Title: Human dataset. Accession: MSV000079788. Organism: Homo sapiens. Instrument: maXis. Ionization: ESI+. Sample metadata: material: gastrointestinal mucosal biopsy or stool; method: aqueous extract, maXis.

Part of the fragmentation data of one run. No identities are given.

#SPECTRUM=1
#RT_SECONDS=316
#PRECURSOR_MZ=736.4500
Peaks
101.0768; 70
120.0863; 181
129.1086; 243
133.0924; 124
136.0833; 208
144.0843; 111
155.0897; 58
166.0959; 201
172.1243; 133
177.1199; 117
212.1136; 93
215.1499; 81
217.1482; 220
223.1175; 72
226.1301; 99
227.1153; 58
230.1264; 75
258.1208; 53
297.2054; 62
325.2025; 53
733.4465; 71
736.4517; 999

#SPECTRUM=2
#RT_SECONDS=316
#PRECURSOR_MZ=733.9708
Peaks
120.0875; 651
129.1088; 792
133.0932; 839
136.0829; 999
144.0844; 485
166.0973; 678
172.1243; 525
177.1213; 641
188.1108; 183
200.1498; 176
212.1138; 256
217.1484; 774
218.1518; 179
221.1487; 186
223.1187; 335
226.1307; 262
230.1257; 207
245.1463; 236
297.2074; 196
325.2044; 189
343.2141; 191
618.3508; 170

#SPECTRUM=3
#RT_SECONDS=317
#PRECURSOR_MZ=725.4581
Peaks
102.0737; 100
115.0836; 62
120.0876; 70
124.0863; 147
129.1095; 108
133.0930; 999
134.0966; 207
136.0828; 112
144.0840; 655
155.1102; 124
159.0899; 75
166.0990; 307
173.0963; 74
175.1044; 63
177.1211; 872
188.1131; 178
199.1345; 115
210.1281; 156
221.1502; 218
232.1396; 76
272.1315; 63
309.2090; 72

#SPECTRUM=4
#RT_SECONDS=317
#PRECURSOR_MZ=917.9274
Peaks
129.1069; 502
136.0804; 219
155.0868; 91
166.0924; 111
169.1030; 83
172.1213; 383
200.1465; 79
212.1101; 157
215.1450; 91
217.1448; 999
218.1478; 117
223.1160; 110
226.1263; 91
227.1109; 101
230.1221; 113
245.1404; 214
270.1541; 83
297.2016; 135
325.1972; 110
612.3180; 86
618.3353; 109
740.4173; 79

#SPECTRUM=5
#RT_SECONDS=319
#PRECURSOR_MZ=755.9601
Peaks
102.0706; 102
117.0921; 110
120.0830; 96
122.0651; 95
124.0822; 106
129.1044; 92
133.0882; 999
136.0780; 92
144.0789; 723
155.1018; 158
166.0927; 741
177.1156; 739
178.1222; 140
188.1070; 387
199.0995; 86
210.1214; 126
221.1409; 369
232.1311; 88
265.1703; 124
375.2028; 87
479.2553; 83
523.2805; 87

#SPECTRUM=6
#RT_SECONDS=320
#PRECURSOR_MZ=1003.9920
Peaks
104.0554; 86
129.1042; 422
136.0780; 179
155.0843; 89
166.0890; 82
169.1001; 75
172.1183; 316
212.1071; 124
217.1410; 999
218.1443; 122
223.1116; 74
226.1227; 104
227.1073; 122
230.1177; 93
245.1371; 208
270.1478; 89
297.1965; 123
325.1926; 135
329.1864; 82
541.2706; 75
618.3224; 76
740.4021; 110

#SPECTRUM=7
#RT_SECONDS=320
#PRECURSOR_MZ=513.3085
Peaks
102.0690; 427
124.0827; 321
131.0720; 79
133.0885; 999
134.0918; 92
144.0800; 366
146.0962; 233
155.1024; 115
166.0921; 190
168.1089; 97
175.0997; 78
177.1156; 629
178.1184; 80
199.0998; 74
221.1426; 142
287.1519; 82
349.1908; 157
375.2039; 76
393.2158; 141
437.2380; 113
481.2712; 108
511.2775; 93

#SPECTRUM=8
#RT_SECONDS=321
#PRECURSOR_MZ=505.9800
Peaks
102.0688; 420
111.0736; 70
113.0642; 51
124.0827; 307
132.0804; 30
133.0880; 999
134.0909; 42
144.0804; 88
146.0950; 122
152.0606; 69
155.1022; 94
159.1066; 41
160.0475; 32
174.0736; 47
177.1151; 437
188.1043; 58
199.0970; 31
221.1422; 79
265.1694; 42
331.1800; 33

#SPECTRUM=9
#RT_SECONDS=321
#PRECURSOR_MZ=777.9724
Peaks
102.0683; 130
110.0740; 174
120.0827; 128
129.1034; 243
133.0880; 999
136.0781; 153
144.0789; 572
149.0764; 137
155.1017; 140
166.0918; 541
175.0983; 122
177.1145; 752
187.1465; 175
188.1053; 331
199.1273; 129
210.1214; 274
215.1432; 149
221.1429; 261
232.1318; 163
260.1105; 183
373.1923; 189
479.2555; 122

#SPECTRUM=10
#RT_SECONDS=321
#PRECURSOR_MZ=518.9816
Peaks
102.0699; 286
124.0826; 200
133.0878; 999
134.0927; 91
144.0799; 335
146.0967; 116
152.0604; 128
155.1011; 122
166.0925; 212
174.0751; 124
175.0984; 80
177.1150; 659
178.1178; 108
188.1049; 93
196.0894; 115
218.1033; 126
221.1416; 182
233.0755; 77
277.0971; 78
331.1774; 72
349.1889; 77
481.2659; 83

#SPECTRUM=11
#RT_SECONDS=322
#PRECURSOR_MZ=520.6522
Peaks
102.0684; 530
103.0704; 40
111.0747; 58
113.0637; 40
115.0761; 39
117.0924; 44
124.0825; 189
131.0710; 55
133.0883; 999
134.0909; 53
137.0668; 33
144.0795; 64
146.0970; 178
148.0580; 30
152.0617; 39
155.1028; 98
159.1044; 46
166.0930; 45
174.0763; 31
177.1149; 322
196.0900; 33
221.1432; 71

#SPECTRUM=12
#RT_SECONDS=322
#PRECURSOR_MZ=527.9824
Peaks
102.0687; 497
117.0929; 61
124.0819; 392
131.0707; 75
133.0882; 999
134.0909; 80
144.0796; 218
146.0961; 208
155.1013; 150
166.0927; 145
177.1148; 692
178.1176; 66
199.0959; 71
221.1418; 147
349.1886; 136
393.2128; 98
435.2344; 65
437.2414; 113
481.2675; 142
525.2938; 75
525.9586; 150
526.2923; 142

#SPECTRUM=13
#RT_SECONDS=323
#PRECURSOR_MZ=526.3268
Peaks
102.0689; 421
124.0824; 344
131.0708; 61
133.0880; 999
144.0796; 327
146.0969; 219
155.1021; 174
166.0913; 159
168.1097; 60
174.0756; 60
175.0964; 62
177.1153; 571
188.1042; 82
210.1193; 59
221.1417; 118
243.1215; 67
305.1642; 72
349.1853; 70
393.2184; 112
437.2402; 131
481.2643; 93
482.2652; 61

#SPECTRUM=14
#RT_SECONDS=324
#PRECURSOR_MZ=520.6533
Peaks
102.0687; 442
103.0724; 38
111.0724; 73
113.0615; 40
124.0830; 277
131.0687; 82
133.0878; 999
134.0919; 64
135.0948; 48
144.0789; 117
146.0950; 190
152.0613; 46
155.1009; 129
159.1045; 53
166.0916; 73
174.0770; 54
177.1148; 524
178.1205; 57
179.1239; 39
221.1431; 109
265.1704; 51
277.0987; 36

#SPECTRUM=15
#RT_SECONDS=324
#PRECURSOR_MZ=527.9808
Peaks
102.0688; 406
111.0744; 81
115.0766; 83
124.0818; 398
133.0877; 999
134.0911; 117
144.0788; 340
146.0954; 306
155.1006; 134
166.0914; 177
175.0998; 80
177.1146; 416
188.1040; 111
190.1184; 82
221.1425; 112
349.1897; 99
393.2117; 107
437.2402; 141
481.2628; 155
525.3004; 126
525.9622; 136
526.2950; 249

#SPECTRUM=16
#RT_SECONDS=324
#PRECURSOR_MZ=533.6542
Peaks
102.0688; 419
111.0734; 54
115.0779; 49
117.0921; 77
124.0821; 304
131.0705; 102
133.0879; 999
144.0784; 183
146.0946; 172
155.1013; 144
159.1058; 43
166.0931; 128
168.1059; 41
174.0748; 59
177.1143; 654
178.1183; 43
188.1055; 65
199.1253; 40
221.1408; 84
240.1152; 47
287.1492; 42
309.1965; 47

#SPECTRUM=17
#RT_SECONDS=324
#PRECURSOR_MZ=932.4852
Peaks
104.0540; 536
110.0730; 480
120.0823; 713
129.1042; 869
136.0775; 999
166.0888; 556
167.0850; 278
169.0987; 262
185.0951; 300
216.1004; 284
230.1155; 250
235.0607; 277
238.1230; 277
258.0931; 227
292.0822; 549
305.1026; 567
329.1527; 262
408.1123; 300
431.1451; 295
465.1346; 757
466.1370; 226
485.2415; 219

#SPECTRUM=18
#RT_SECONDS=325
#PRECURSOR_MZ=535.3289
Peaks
89.0600; 50
102.0689; 451
103.0702; 42
111.0742; 105
115.0764; 56
117.0931; 40
124.0828; 308
125.0869; 35
131.0724; 57
133.0878; 999
134.0903; 80
144.0791; 95
146.0954; 171
155.1008; 145
164.1046; 39
166.0921; 83
175.0979; 43
177.1142; 408
178.1189; 50
188.1067; 55
196.0876; 50
221.1437; 76

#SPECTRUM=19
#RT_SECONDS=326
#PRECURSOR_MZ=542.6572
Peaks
102.0688; 494
111.0755; 70
117.0912; 62
124.0823; 225
133.0879; 999
144.0777; 334
146.0953; 218
155.1004; 118
166.0936; 205
168.1086; 125
175.0999; 77
177.1146; 755
178.1178; 63
221.1418; 223
349.1900; 100
391.1941; 58
393.2122; 61
435.2274; 59
437.2418; 159
481.2691; 96
540.6297; 139
540.9706; 144

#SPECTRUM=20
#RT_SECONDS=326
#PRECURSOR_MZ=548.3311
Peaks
102.0684; 380
111.0754; 56
124.0823; 263
131.0697; 131
133.0875; 999
134.0911; 84
137.0667; 61
144.0781; 435
146.0961; 104
152.0608; 75
155.1020; 153
166.0904; 191
168.1103; 104
174.0737; 112
177.1137; 658
178.1175; 62
188.1055; 129
196.0871; 79
210.1192; 77
221.1398; 196
287.1512; 70
375.2026; 62

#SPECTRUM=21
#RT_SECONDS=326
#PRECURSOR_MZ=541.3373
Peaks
102.0689; 279
124.0830; 275
131.0690; 75
133.0876; 999
134.0916; 82
144.0783; 311
146.0955; 196
155.1011; 111
166.0924; 180
168.1082; 108
175.0992; 103
177.1141; 606
178.1183; 61
188.1025; 70
221.1411; 266
265.1650; 69
305.1581; 63
349.1873; 69
393.2126; 76
437.2433; 76
481.2688; 86
525.2929; 88

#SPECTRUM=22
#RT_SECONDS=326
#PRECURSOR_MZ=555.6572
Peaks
102.0692; 300
124.0815; 316
133.0878; 999
134.0912; 95
144.0786; 382
146.0953; 224
155.1019; 245
166.0915; 243
168.1094; 109
175.0975; 72
177.1150; 844
182.0603; 68
188.1077; 192
199.0961; 85
221.1415; 253
233.0740; 78
349.1905; 88
393.2119; 139
435.2220; 87
437.2401; 90
479.2469; 67
525.2895; 93

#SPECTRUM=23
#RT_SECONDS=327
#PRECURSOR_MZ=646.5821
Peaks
110.0727; 549
120.0820; 545
129.1039; 184
130.0879; 163
136.0779; 999
147.1153; 240
171.1142; 156
181.1041; 192
201.0903; 190
209.1052; 245
248.1631; 481
266.1281; 340
282.1480; 190
337.1664; 195
337.2016; 248
349.2106; 185
365.1962; 235
436.2347; 159
446.2655; 555
447.2661; 184
622.3007; 295
623.3041; 156

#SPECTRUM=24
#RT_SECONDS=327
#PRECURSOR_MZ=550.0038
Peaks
89.0595; 37
102.0686; 481
111.0747; 103
115.0773; 65
117.0907; 57
124.0820; 413
131.0686; 45
133.0875; 999
134.0914; 84
144.0774; 120
146.0947; 244
155.1005; 107
166.0921; 81
168.1083; 61
177.1144; 549
178.1194; 61
188.1041; 56
196.0888; 54
199.0954; 53
199.1290; 52
221.1402; 116
233.0727; 34

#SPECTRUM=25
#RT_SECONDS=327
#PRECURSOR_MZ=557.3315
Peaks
102.0686; 317
124.0822; 248
133.0882; 999
134.0898; 96
144.0788; 330
146.0956; 169
155.1019; 168
166.0911; 151
168.1086; 92
175.0983; 64
177.1145; 623
178.1179; 70
188.1055; 69
221.1413; 157
243.1253; 63
305.1619; 68
393.2147; 106
437.2391; 88
481.2619; 81
525.2953; 65
555.3116; 99
555.6452; 170

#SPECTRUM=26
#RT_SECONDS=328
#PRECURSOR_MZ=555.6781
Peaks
102.0683; 364
124.0833; 276
131.0722; 68
133.0880; 999
144.0790; 457
146.0959; 128
155.1012; 94
166.0921; 191
177.1146; 641
178.1163; 66
188.1036; 85
196.0865; 65
210.1208; 88
218.1028; 63
221.1392; 214
232.1324; 67
305.1618; 72
349.1889; 98
393.2105; 128
437.2391; 64
481.2695; 70
525.2934; 70

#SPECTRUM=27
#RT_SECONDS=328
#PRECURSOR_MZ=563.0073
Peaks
102.0689; 298
111.0729; 56
124.0816; 178
131.0694; 55
133.0877; 999
134.0912; 100
139.0521; 58
144.0778; 288
146.0967; 145
152.0593; 78
155.1012; 193
166.0920; 198
168.1102; 87
174.0770; 53
177.1140; 698
178.1178; 70
188.1027; 114
199.0976; 52
221.1401; 166
287.1504; 65
331.1729; 52
523.2775; 53

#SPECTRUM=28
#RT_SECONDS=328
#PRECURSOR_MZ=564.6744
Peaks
102.0682; 328
111.0738; 80
117.0924; 44
124.0811; 285
131.0681; 35
133.0867; 999
134.0896; 42
139.0526; 46
144.0780; 82
146.0939; 196
152.0587; 32
155.0998; 134
159.1031; 42
161.0659; 42
166.0910; 86
168.1087; 32
175.0974; 51
177.1140; 558
178.1178; 49
188.1062; 91
191.7685; 33
221.1395; 89

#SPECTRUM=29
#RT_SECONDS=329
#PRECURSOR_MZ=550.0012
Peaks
102.0675; 815
111.0747; 55
115.0792; 67
124.0820; 355
131.0694; 50
133.0868; 999
137.0611; 62
144.0774; 229
146.0959; 199
147.0400; 61
152.0605; 151
155.0995; 255
166.0906; 129
168.1104; 60
174.0718; 75
177.1135; 391
188.1042; 84
196.0878; 53
221.1384; 108
240.1136; 76
277.0971; 51
287.1531; 55

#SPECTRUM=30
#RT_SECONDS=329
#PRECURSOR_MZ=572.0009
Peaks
102.0678; 298
111.0720; 69
124.0819; 313
133.0867; 999
144.0777; 371
146.0954; 214
155.0999; 125
166.0909; 219
168.1079; 74
175.0994; 87
177.1128; 571
188.1019; 109
210.1181; 84
221.1406; 196
349.1837; 83
393.2093; 66
437.2365; 70
481.2628; 85
525.2908; 84
569.3168; 64
569.9810; 125
570.3132; 102

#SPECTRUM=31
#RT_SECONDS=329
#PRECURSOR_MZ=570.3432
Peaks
102.0681; 338
113.0604; 51
117.0901; 52
124.0808; 314
131.0709; 53
133.0866; 999
144.0778; 454
146.0943; 190
155.1002; 123
166.0920; 201
168.1052; 81
177.1134; 563
188.1058; 113
199.0953; 56
221.1397; 148
233.0715; 54
305.1548; 67
349.1868; 106
393.2084; 55
437.2383; 75
481.2609; 107
525.2899; 109

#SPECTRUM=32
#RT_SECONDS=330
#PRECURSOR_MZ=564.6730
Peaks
102.0674; 425
111.0722; 78
117.0899; 47
124.0814; 363
133.0864; 999
134.0898; 98
135.1004; 43
144.0755; 130
146.0939; 220
151.0541; 40
155.0985; 169
157.0865; 51
166.0875; 57
168.1057; 55
174.0704; 54
175.0973; 71
177.1119; 683
188.1019; 91
221.1372; 84
233.0668; 47
265.1633; 41
525.2954; 44

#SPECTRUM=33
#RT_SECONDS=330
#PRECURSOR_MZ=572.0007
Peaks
102.0674; 339
124.0819; 238
133.0861; 999
134.0901; 76
144.0777; 335
146.0936; 213
155.0975; 189
166.0898; 143
168.1067; 76
175.0971; 61
177.1118; 717
178.1147; 90
188.1020; 104
210.1163; 70
221.1373; 214
305.1540; 81
349.1847; 85
481.2621; 123
525.2885; 64
569.3137; 120
569.9713; 133
570.3017; 140

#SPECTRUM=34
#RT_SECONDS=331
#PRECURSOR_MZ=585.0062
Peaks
102.0671; 304
124.0796; 350
131.0671; 77
133.0858; 999
144.0773; 466
146.0940; 140
155.0990; 224
166.0898; 291
175.0944; 100
177.1123; 761
178.1141; 103
188.1046; 180
199.0932; 80
221.1383; 158
232.1306; 73
331.1705; 84
349.1850; 105
375.2015; 90
393.2093; 80
481.2580; 127
525.2876; 83
569.3081; 77

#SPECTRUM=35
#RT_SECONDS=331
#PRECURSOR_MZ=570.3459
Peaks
102.0673; 290
124.0814; 297
133.0858; 999
134.0879; 101
144.0771; 336
146.0943; 165
152.0564; 130
155.0982; 199
166.0894; 296
168.1030; 109
177.1118; 700
188.1028; 89
190.1247; 77
210.1196; 101
221.1381; 223
232.1302; 73
233.0689; 73
350.1899; 73
393.2129; 86
437.2357; 144
481.2617; 155
525.2864; 168

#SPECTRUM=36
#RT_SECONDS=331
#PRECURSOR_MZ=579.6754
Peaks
102.0670; 490
111.0730; 79
113.0580; 41
115.0751; 38
117.0909; 42
120.0796; 47
124.0803; 476
131.0692; 74
133.0860; 999
134.0898; 68
137.0605; 41
144.0765; 91
146.0932; 192
155.0992; 235
159.1011; 57
166.0914; 177
168.1089; 41
175.0958; 53
177.1124; 563
188.1055; 50
199.1261; 72
221.1380; 117

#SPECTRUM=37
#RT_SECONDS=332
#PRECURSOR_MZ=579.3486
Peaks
102.0676; 532
111.0725; 69
115.0764; 43
117.0910; 41
124.0808; 347
131.0699; 42
133.0862; 999
134.0899; 39
144.0772; 159
146.0938; 230
147.0940; 48
155.0993; 181
166.0911; 108
175.0945; 120
177.1120; 537
178.1174; 40
182.0663; 41
188.1028; 55
199.1245; 40
221.1387; 87
437.2311; 48
481.2551; 40

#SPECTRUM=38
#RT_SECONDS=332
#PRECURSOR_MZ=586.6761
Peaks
102.0671; 414
124.0815; 459
133.0854; 999
134.0895; 145
144.0773; 509
146.0950; 263
155.0974; 194
166.0908; 273
168.1047; 150
177.1116; 876
178.1149; 130
188.1027; 112
199.1295; 96
221.1384; 267
265.1631; 98
393.2070; 109
394.2116; 120
437.2303; 138
481.2675; 105
523.2656; 110
584.6467; 135
584.9929; 168

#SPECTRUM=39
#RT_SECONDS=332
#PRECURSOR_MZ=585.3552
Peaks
102.0672; 257
124.0808; 272
133.0858; 999
134.0889; 96
144.0768; 422
146.0938; 251
155.0968; 96
166.0913; 192
168.1046; 125
177.1118; 697
178.1149; 92
188.1034; 116
199.1247; 67
210.1175; 88
221.1369; 158
233.0703; 89
265.1637; 67
305.1543; 82
349.1848; 81
437.2356; 97
481.2608; 103
525.2870; 94

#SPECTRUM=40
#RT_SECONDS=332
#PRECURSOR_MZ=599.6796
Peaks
102.0671; 313
124.0815; 300
131.0665; 75
133.0862; 999
144.0764; 444
146.0942; 273
155.0997; 155
166.0900; 270
168.1087; 111
175.0942; 77
177.1116; 662
178.1185; 88
188.1041; 143
190.1232; 75
210.1177; 134
221.1373; 152
232.1278; 67
393.2075; 77
437.2431; 69
481.2571; 75
525.2922; 75
569.3185; 103

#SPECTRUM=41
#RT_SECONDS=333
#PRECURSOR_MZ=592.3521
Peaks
89.0607; 43
102.0672; 367
111.0710; 63
113.0582; 60
117.0901; 81
124.0802; 242
131.0707; 65
133.0861; 999
134.0887; 61
144.0756; 163
146.0934; 205
155.0996; 154
166.0875; 119
168.1069; 74
174.0691; 47
175.0962; 85
177.1120; 557
178.1138; 43
188.1014; 79
199.1262; 37
210.1164; 48
221.1381; 173

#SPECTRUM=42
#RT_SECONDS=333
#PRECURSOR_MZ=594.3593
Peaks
102.0672; 432
103.0696; 34
111.0727; 81
113.0594; 44
117.0909; 94
124.0812; 307
131.0694; 58
133.0860; 999
134.0898; 55
142.0915; 34
144.0760; 147
146.0927; 144
155.0986; 184
159.1037; 58
166.0877; 98
168.1057; 61
175.0937; 59
177.1117; 652
188.1004; 41
199.1240; 49
207.0494; 38
221.1393; 93

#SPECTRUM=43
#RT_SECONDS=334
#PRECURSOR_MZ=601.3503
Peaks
102.0672; 409
111.0713; 85
124.0791; 262
133.0862; 999
144.0780; 420
146.0927; 283
155.0987; 131
166.0899; 235
168.1055; 76
175.0945; 126
177.1113; 590
188.1028; 94
210.1152; 88
221.1392; 302
222.1440; 82
349.1806; 69
393.2116; 111
437.2337; 109
481.2693; 71
569.3015; 65
599.3237; 77
599.6630; 149

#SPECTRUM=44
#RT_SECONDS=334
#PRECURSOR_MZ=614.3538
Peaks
102.0671; 218
124.0802; 317
131.0686; 80
133.0857; 999
134.0906; 115
144.0767; 507
146.0938; 118
153.0812; 67
155.1003; 142
166.0903; 365
175.0951; 85
177.1117; 607
178.1145; 103
188.1030; 224
210.1170; 114
218.0969; 64
221.1396; 251
232.1298; 121
265.1643; 97
393.2083; 82
437.2316; 76
569.3186; 70

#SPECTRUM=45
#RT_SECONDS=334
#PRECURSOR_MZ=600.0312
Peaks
102.0678; 258
113.0595; 81
124.0806; 317
131.0690; 94
133.0856; 999
144.0775; 542
146.0932; 263
155.0965; 121
157.0798; 73
166.0913; 180
168.1060; 79
177.1129; 609
178.1170; 144
188.1021; 177
199.0926; 107
210.1153; 70
221.1381; 224
265.1667; 109
391.1882; 68
393.2038; 72
437.2376; 90
569.3104; 100

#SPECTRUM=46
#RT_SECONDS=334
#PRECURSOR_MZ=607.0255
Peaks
89.0566; 41
102.0674; 357
111.0728; 93
117.0903; 41
124.0807; 343
131.0689; 67
133.0860; 999
134.0898; 62
137.0612; 51
144.0781; 123
146.0934; 218
155.0985; 211
160.0458; 41
166.0884; 128
168.1069; 49
174.0724; 43
177.1121; 587
178.1137; 69
188.1039; 69
219.1240; 48
221.1377; 88
349.1819; 49

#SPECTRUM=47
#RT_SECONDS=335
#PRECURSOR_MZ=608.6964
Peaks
102.0666; 463
111.0742; 58
113.0569; 53
115.0747; 62
124.0800; 501
131.0680; 113
133.0854; 999
134.0885; 79
139.0540; 57
144.0761; 144
146.0930; 278
155.0984; 190
159.0994; 53
166.0881; 95
168.1052; 57
174.0737; 76
177.1116; 606
178.1114; 79
188.1047; 120
199.1253; 65
221.1363; 117
243.1151; 57

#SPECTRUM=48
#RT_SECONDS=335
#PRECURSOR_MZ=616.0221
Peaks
102.0664; 317
124.0784; 195
133.0846; 999
144.0771; 455
146.0912; 258
155.0975; 151
166.0898; 200
168.1062; 79
175.0936; 90
177.1116; 691
188.1041; 148
190.1172; 85
210.1151; 98
221.1360; 136
232.1251; 89
265.1630; 102
309.1887; 92
375.2021; 65
569.3138; 74
613.3356; 112
613.9966; 98
614.3334; 126

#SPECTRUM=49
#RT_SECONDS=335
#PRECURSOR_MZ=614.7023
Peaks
102.0684; 253
120.0783; 86
124.0795; 399
133.0856; 999
134.0895; 93
144.0759; 360
146.0944; 242
155.0972; 214
166.0881; 247
168.1070; 159
175.0961; 101
177.1110; 644
188.1037; 112
210.1157; 87
221.1389; 209
265.1638; 147
287.1505; 85
349.1803; 81
393.2048; 160
437.2321; 80
481.2567; 133
525.2864; 109

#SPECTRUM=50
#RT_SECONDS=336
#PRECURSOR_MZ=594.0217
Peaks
102.0673; 565
104.0525; 96
117.0913; 117
124.0796; 420
126.0566; 86
131.0697; 99
133.0864; 999
137.0555; 88
144.0753; 178
146.0919; 186
155.0963; 181
175.0968; 85
177.1104; 982
178.1191; 130
178.1237; 181
188.1034; 120
196.0809; 89
199.1270; 92
210.1174; 87
221.1380; 166
232.1307; 132
526.2864; 81

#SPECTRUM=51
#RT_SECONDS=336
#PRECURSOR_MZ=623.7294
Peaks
133.0902; 64
177.1186; 34
393.9836; 42
415.9873; 30
476.0101; 39
478.0051; 45
540.0243; 146
558.0360; 45
622.0497; 999

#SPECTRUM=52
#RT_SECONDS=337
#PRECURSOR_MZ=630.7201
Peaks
102.0695; 187
124.0852; 403
131.0716; 80
133.0900; 999
144.0826; 608
146.0996; 131
155.1041; 131
166.0959; 303
175.1040; 108
177.1180; 647
188.1072; 212
221.1439; 241
232.1370; 195
349.2014; 153
350.1933; 86
393.2162; 85
437.2438; 184
481.2691; 137
507.2922; 87
569.3342; 84
628.6982; 231
629.0289; 113

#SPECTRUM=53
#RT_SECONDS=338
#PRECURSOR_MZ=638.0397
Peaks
102.0654; 508
111.0713; 82
113.0583; 60
117.0902; 71
124.0793; 308
131.0679; 54
133.0845; 999
134.0868; 49
139.0457; 60
144.0744; 134
146.0927; 316
152.0561; 60
155.0973; 212
166.0865; 133
167.0830; 53
168.1048; 113
177.1102; 293
191.7865; 65
199.1190; 94
210.1108; 78
221.1372; 80
349.1799; 54

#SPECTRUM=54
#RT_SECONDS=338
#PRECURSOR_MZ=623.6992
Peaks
133.0839; 36
393.9632; 30
455.9805; 35
477.9828; 54
539.9972; 128
558.0054; 52
622.0195; 999

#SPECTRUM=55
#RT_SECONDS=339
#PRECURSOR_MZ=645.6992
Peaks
102.0659; 579
124.0795; 222
133.0842; 999
144.0733; 384
146.0916; 332
155.0951; 223
166.0856; 275
168.0996; 120
177.1102; 632
178.1097; 118
188.1010; 232
199.1207; 113
210.1126; 263
221.1384; 354
232.1283; 204
265.1627; 143
266.1192; 123
481.2519; 113
507.2660; 126
643.3459; 169
643.6751; 143
644.0058; 199

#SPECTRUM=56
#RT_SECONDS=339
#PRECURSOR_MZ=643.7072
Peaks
102.0656; 239
124.0799; 268
129.1001; 126
131.0697; 147
133.0838; 999
136.0743; 121
144.0740; 379
146.0918; 146
155.0964; 197
166.0881; 323
168.1046; 124
177.1100; 668
178.1103; 121
190.1158; 111
199.1226; 116
219.1186; 104
221.1329; 157
254.1387; 118
393.2039; 119
437.2212; 101
567.2925; 99
569.3040; 162

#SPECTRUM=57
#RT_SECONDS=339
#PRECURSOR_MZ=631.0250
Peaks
97.0273; 214
102.0643; 304
120.0775; 240
124.0815; 265
133.0835; 999
144.0742; 510
146.0920; 370
157.0813; 201
158.0895; 220
159.0923; 278
166.0887; 253
177.1086; 954
188.1012; 345
207.0524; 263
210.1166; 259
233.0661; 222
277.1235; 255
313.1854; 204
419.2257; 212
613.3117; 257
628.6716; 212
628.9898; 228

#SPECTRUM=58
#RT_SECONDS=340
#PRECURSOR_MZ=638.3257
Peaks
102.0588; 884
111.0609; 148
120.0693; 447
124.0689; 440
129.0861; 168
133.0730; 999
137.0385; 201
144.0645; 524
146.0827; 381
152.0394; 153
155.0851; 186
159.0827; 142
166.0738; 215
177.0961; 940
188.0875; 336
196.0675; 191
199.1129; 179
221.1177; 235
251.0599; 151
265.1368; 150
357.1833; 159
366.2483; 144

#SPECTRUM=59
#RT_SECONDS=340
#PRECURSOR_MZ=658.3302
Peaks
102.0603; 351
111.0655; 202
117.0824; 143
124.0712; 270
129.0895; 143
133.0736; 999
137.0487; 206
144.0656; 419
146.0817; 332
166.0745; 382
175.0814; 165
177.0947; 552
188.0861; 179
200.0862; 151
210.0959; 253
221.1196; 304
226.0602; 198
267.1351; 191
349.1465; 141
393.4738; 147
394.1744; 154
525.2446; 177

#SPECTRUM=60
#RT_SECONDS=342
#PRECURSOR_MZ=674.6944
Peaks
124.0757; 269
129.0968; 350
133.0787; 999
146.0883; 387
152.0498; 167
157.0858; 153
159.0838; 196
166.0824; 277
168.0966; 196
177.1054; 608
183.1425; 132
192.0730; 164
210.1035; 208
216.0883; 189
254.1281; 186
331.1551; 165
337.1953; 137
387.1900; 132
399.1476; 134
435.1871; 162
572.2943; 142
674.6852; 323

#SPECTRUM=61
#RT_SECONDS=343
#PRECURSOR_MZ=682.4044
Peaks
102.0684; 527
110.0760; 190
124.0799; 488
129.1009; 525
133.0853; 999
143.0634; 178
144.0786; 361
146.0920; 492
155.0998; 389
159.0952; 227
177.1123; 794
178.1164; 318
188.0991; 215
199.1012; 235
201.1255; 267
203.0824; 172
210.1177; 261
312.1485; 191
314.1288; 178
444.0973; 180
467.2759; 227
622.0274; 545

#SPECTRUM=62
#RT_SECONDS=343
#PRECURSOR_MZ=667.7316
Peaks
102.0655; 247
124.0814; 118
133.0856; 524
144.0762; 231
146.0903; 137
149.1053; 123
152.1058; 103
155.0990; 149
175.0889; 98
177.1125; 369
188.0988; 107
196.0764; 93
231.1471; 89
282.0289; 90
368.7534; 92
374.2628; 98
386.7476; 93
459.9445; 93
505.4862; 89
540.0387; 108
622.0247; 999
623.0228; 287

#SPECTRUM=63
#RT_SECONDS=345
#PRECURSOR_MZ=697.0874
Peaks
102.0664; 380
117.0912; 126
120.0798; 201
123.1203; 123
124.0783; 209
129.1007; 191
131.0694; 208
133.0854; 999
136.0744; 161
144.0756; 128
146.0898; 159
166.0898; 203
177.1112; 344
188.1042; 131
198.1340; 122
199.1322; 122
232.1314; 128
262.1250; 122
331.1743; 178
363.1868; 138
367.0623; 123
406.3533; 120
